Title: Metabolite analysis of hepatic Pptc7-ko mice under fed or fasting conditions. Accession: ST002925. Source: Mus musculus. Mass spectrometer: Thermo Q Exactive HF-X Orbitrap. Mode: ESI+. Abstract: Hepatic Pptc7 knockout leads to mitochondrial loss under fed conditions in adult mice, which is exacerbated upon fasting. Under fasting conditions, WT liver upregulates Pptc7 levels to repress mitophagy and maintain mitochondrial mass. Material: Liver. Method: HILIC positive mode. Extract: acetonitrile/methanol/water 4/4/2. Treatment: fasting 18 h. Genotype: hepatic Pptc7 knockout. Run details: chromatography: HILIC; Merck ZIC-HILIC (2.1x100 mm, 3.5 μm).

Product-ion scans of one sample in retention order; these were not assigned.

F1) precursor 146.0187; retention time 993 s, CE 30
57.0341 100
66.0468 31
85.0092 28
85.8887 27
86.0608 30
87.0444 48
100.0759 35
107.1167 27
112.1123 28
122.9695 44

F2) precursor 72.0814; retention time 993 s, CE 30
53.0392 1
55.0549 22
56.0500 1
57.0580 7
70.0657 1
72.0814 100

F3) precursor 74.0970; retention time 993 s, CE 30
56.0502 3
57.0342 2
57.0454 1
74.0971 100

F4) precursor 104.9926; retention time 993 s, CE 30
53.7350 51
61.0848 100
75.7770 48
80.8581 56
97.1787 54
100.7536 50

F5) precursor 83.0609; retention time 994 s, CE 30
56.0501 4
83.0609 100

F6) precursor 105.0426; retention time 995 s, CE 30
59.0691 89
61.0583 70
61.0847 91
79.0547 100

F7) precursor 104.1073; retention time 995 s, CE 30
58.0658 8
59.0736 1
60.0814 20
104.1073 100

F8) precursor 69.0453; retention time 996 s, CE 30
69.0454 100

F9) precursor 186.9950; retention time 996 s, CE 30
104.9926 100

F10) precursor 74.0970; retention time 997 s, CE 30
56.0502 4
57.0342 2
57.0454 1
74.0971 100

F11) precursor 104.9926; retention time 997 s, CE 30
54.4038 100
54.6944 92
59.5689 100
64.2123 85
67.2133 94
94.5680 97

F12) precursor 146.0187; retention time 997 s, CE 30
50.9400 37
57.0342 100
87.0445 81
104.9924 40
121.9660 58
128.0706 52
